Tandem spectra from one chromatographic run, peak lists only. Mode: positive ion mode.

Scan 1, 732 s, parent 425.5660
- above 70% of base peak: 310.116
- 30-70%: 407.208,244.304
- 10-30%: 301.187,381.308,404.892,409.390,311.164,405.283,365.211,423.398,402.117,384.057,402.849,170.990,380.239,389.023,385.144,340.261,400.869,327.024,404.021,379.231,382.897,391.297,285.198,298.147,339.210

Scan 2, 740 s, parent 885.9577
- above 70% of base peak: 453.180
- 30-70%: 383.181,883.394,771.314
- 10-30%: 454.183,772.300,773.351,755.304,455.219,867.374,567.219,381.179,527.212,868.301
- below 10%: 756.248,384.189,884.373,382.173,727.280,641.158,568.272,867.507,753.350,269.118,774.441,413.233,642.202,864.000

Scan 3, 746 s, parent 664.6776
- above 70% of base peak: 334.132
- 30-70%: 607.342,551.326,335.144
- 10-30%: 647.212,645.385,662.385,646.267,608.305,645.138
- below 10%: 647.403,629.294,648.382,333.159,646.460,408.257,332.226,385.135,603.335,590.249,552.268,590.664,523.318,336.090,609.292,635.261,277.171,331.055

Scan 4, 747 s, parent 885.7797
- above 70% of base peak: 455.202
- 30-70%: 883.388,381.188
- 10-30%: 771.321,456.202,453.208,755.320,454.227,867.386,772.295,383.170,773.311
- below 10%: 641.247,382.168,756.323,727.254,527.173,525.251,868.265,753.306,483.260,774.310,882.628,639.272,728.267,457.203,267.147,881.670

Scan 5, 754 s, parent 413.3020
- above 70% of base peak: 393.347
- 30-70%: 396.413,394.339
- 10-30%: 395.256,157.156,185.177,313.289,215.187,143.134,225.120,189.019,173.148,253.199,297.898,366.261,299.259,201.132
- below 10%: 328.138,305.303,213.124,131.152,161.127,189.227,309.162,211.163,183.079,339.104,145.133

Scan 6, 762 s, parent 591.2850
- above 70% of base peak: 411.356
- 30-70%: 553.378
- 10-30%: 412.361,554.319,589.305,429.400
- below 10%: 573.211,574.369,555.343,430.332,387.162,556.414,518.263,572.424,419.232,479.267,474.259,571.616,464.423,531.263,582.211,481.148,533.296,574.885,573.474,554.504,526.678,341.251

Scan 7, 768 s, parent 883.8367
- above 70% of base peak: 453.200
- 30-70%: 381.183,753.291
- 10-30%: 771.319,454.197,725.298,639.211,865.332,754.318,382.191,525.206
- below 10%: 772.272,726.234,267.126,866.321,640.236,526.169,755.269,483.216,323.126,423.210,655.198,451.281,739.248,455.146,855.417,867.267,727.312

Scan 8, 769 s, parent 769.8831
- above 70% of base peak: 325.132,309.135
- 30-70%: 411.189,311.137,295.159
- 10-30%: 413.133,327.127,279.106,281.141,310.146,391.205,297.115,326.163,283.118,410.247,412.210,749.568,223.086,269.046,393.182
- below 10%: 307.136,764.502,253.141,415.252,750.471,339.185,767.454,751.372

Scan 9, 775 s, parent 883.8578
- above 70% of base peak: 453.173
- 30-70%: 381.178,771.309
- 10-30%: 753.333,454.174,754.320,725.279,865.365,772.311,639.216,382.156
- below 10%: 726.297,525.151,866.334,483.246,640.281,267.115,526.178,755.291,655.161,455.246,867.361,423.202,855.443,773.371,735.355,856.315,507.188

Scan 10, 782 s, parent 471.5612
- above 70% of base peak: 455.252,453.264,359.154,454.405,375.272,395.443
- 30-70%: 450.816,452.303,426.241,301.047,262.969,356.218,361.280,434.147,411.897,463.241,230.084,431.995,249.962,401.272,331.183,351.145,305.077,144.990,355.230,160.084
- 10-30%: 328.178,435.274

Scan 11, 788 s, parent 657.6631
- above 70% of base peak: 375.189
- 30-70%: 376.170
- 10-30%: 638.539,403.180,641.281,640.289,639.378,640.500,377.176,612.332,639.147,387.128,470.226,569.326,612.143,347.148,627.808,458.228
- below 10%: 636.255,615.199,401.039,639.723,324.838,252.022,263.172,596.256,400.225,638.213

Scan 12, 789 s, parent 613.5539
- above 70% of base peak: 331.129
- 30-70%: 595.264,305.204,332.141
- 10-30%: 596.416,594.417,314.128,313.209,597.522,567.251,594.138,570.396,453.241,576.347,597.140,415.295,307.337,469.151,325.178,417.264,336.153,596.183,341.233,353.290,578.329,556.408,431.135,565.388

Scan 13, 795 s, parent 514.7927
- above 70% of base peak: 422.519
- 30-70%: 423.487
- 10-30%: 240.293
- below 10%: 424.417,241.270,268.289,212.246

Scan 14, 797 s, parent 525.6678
- above 70% of base peak: 283.283
- 30-70%: 506.318,508.236,509.261,243.099
- 10-30%: 327.161,247.089,488.383,507.210,270.114,411.363,507.999,324.236,518.866,452.303,480.248,384.350,479.045,339.209,430.481,484.130,518.369,505.843,489.147,363.282,248.241,244.069,515.594

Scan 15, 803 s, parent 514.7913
- above 70% of base peak: 423.508,240.296
- 30-70%: 495.270,257.234,477.283,496.318,513.237,497.042,256.221
- 10-30%: 479.303,498.273,241.288,290.102,497.256,389.235,467.052,457.351,401.384,439.217,349.118,403.258,453.224,506.806,413.164,397.186,341.260,456.324,262.118

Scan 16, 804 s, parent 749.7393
- above 70% of base peak: 568.345
- 30-70%: 568.781,567.829,569.318
- below 10%: 569.842,584.242,607.149,679.429,578.306,747.453,389.149,564.365,315.211,380.171,567.311,570.921,579.055,717.837,697.209,559.209,596.225,730.504,465.272,481.543,491.326,431.272,401.210,320.287

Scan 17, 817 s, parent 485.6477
- above 70% of base peak: 441.299,476.276
- 30-70%: 237.209,405.194,424.079,444.250,439.303,335.991,197.084,466.242,256.060,223.178,176.209,341.178,467.397,431.334
- 10-30%: 290.303,455.866,257.053,468.834,395.147,477.278,404.271,208.115,369.147,400.803,317.934,465.335

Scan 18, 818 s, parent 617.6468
- above 70% of base peak: 320.245
- 30-70%: 598.341
- 10-30%: 600.356,599.272,319.166,557.262,599.475,601.315,374.203,583.232,447.397,321.076
- below 10%: 337.177,463.323,530.335,577.412,425.492,266.173,599.870,558.242,455.216,450.834,349.272,531.247,321.262,479.680,325.160,580.900

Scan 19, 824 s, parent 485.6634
- above 70% of base peak: 466.317,405.082,404.195,467.215
- 30-70%: 457.333,255.127,468.194,427.320,271.148,394.395,469.225,229.204,465.299,403.227,329.265,369.088,454.195,441.162,244.115,406.270
- 10-30%: 337.030,343.036,256.051,360.099,314.288,476.227,305.251,405.203

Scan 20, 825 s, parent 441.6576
- above 70% of base peak: 423.326
- 30-70%: 315.195,424.295,215.170,261.169,287.128
- 10-30%: 395.321,433.758,331.259,316.177,203.173,341.211,344.679,425.203,175.099,422.307,180.084,373.157,422.124,285.224,135.139,353.212,202.207,259.104,288.176,353.055,267.082,422.497

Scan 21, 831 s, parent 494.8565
- above 70% of base peak: 270.330
- 10-30%: 242.306,298.368
- below 10%: 475.256,477.268,353.185,493.142,478.251,283.127,265.185,476.317,268.310,448.261,299.136,437.239,463.492,465.086,277.298,433.140,227.053,290.998,453.249,307.105,408.229,255.037,347.084,485.734,450.292

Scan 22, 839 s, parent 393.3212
- above 70% of base peak: 149.052
- 30-70%: 281.114,278.954
- 10-30%: 166.993,260.204,282.120,149.980,279.159,279.813,281.292
- below 10%: 113.112,260.877,261.123,278.345,169.058,259.719,280.139,295.340,121.084,239.084,347.991,376.147,150.959,182.897,229.148,290.178,114.074,311.147

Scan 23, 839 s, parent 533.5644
- above 70% of base peak: 431.313
- 30-70%: 372.241
- 10-30%: 373.262,415.254,432.258,371.280,475.245
- below 10%: 345.255,374.285,429.240,328.223,416.330,474.222,303.175,389.313,307.959,432.453,316.214,419.918,393.250,329.162,473.285,433.267,255.168,275.125,413.363,502.295,281.926

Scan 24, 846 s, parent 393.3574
- above 70% of base peak: 281.129,149.030
- 30-70%: 375.260
- 10-30%: 268.133,279.133,167.020,278.893,282.273,149.970,211.222,267.055,280.106
- below 10%: 283.147,195.108,255.266,364.116,376.266,350.292,335.191,351.966,382.085,338.203,168.063,223.053,328.169,112.872,260.984,343.153

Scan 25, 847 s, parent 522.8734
- above 70% of base peak: 298.357,270.327
- 10-30%: 271.317,299.348
- below 10%: 296.344,255.139,412.145,391.209,393.299,477.266,330.866,272.294,467.303,399.897,413.389,482.239,504.899,460.867,504.496,462.272,336.990,444.020,475.069,339.399,268.199,504.240,404.209,253.053

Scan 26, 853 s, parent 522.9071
- above 70% of base peak: 298.354,270.296
- 30-70%: 255.133
- 10-30%: 506.420,197.141,419.262
- below 10%: 360.263,465.287,521.260,327.710,271.310,394.199,239.202,449.360,393.271,403.336,503.346,357.022,479.309,501.682,477.735,380.181,489.167,435.522,420.234,475.342,333.267,365.288

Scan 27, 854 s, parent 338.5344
- above 70% of base peak: 321.292
- 30-70%: 303.280
- 10-30%: 149.191,322.281,304.309
- below 10%: 191.182,163.113,219.179,212.244,121.161,225.045,319.190,137.167,223.266,111.140,209.148,207.213,107.101,226.157,220.998,205.182,156.187,251.191,237.204,255.121,247.277,142.132,254.177

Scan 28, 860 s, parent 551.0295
- above 70% of base peak: 298.353
- 10-30%: 299.314
- below 10%: 298.772,409.178,335.272

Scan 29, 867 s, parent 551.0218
- above 70% of base peak: 298.372
- 10-30%: 299.344,491.386,461.395,297.163,492.339
- below 10%: 462.443,343.173,439.299,239.112,296.326,393.075,505.245,425.195,449.329,198.994,493.193,549.280,269.095,447.264,337.164,532.364,380.116,465.120,407.266,311.238,479.308,371.075

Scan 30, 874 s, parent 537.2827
- above 70% of base peak: 255.130
- 30-70%: 433.310
- 10-30%: 374.274,197.082,375.294,417.293,256.165
- below 10%: 434.260,213.121,373.248,391.159,491.515,475.288,435.351,331.274,477.348,305.152,525.397,418.296,347.280,376.287,439.254,283.024,330.285,492.343,478.247,215.087,345.296

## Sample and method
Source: Fungi
Instrument: amaZon X
Preparation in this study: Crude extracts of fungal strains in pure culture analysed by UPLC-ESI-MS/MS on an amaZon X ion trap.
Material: crude extract of pure fungal culture
Setting: root endosphere isolate
Method: UPLC-ESI-MS/MS, amaZon X
Data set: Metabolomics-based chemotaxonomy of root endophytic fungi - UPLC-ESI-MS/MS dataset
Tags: Endophytes, Fungi
MassIVE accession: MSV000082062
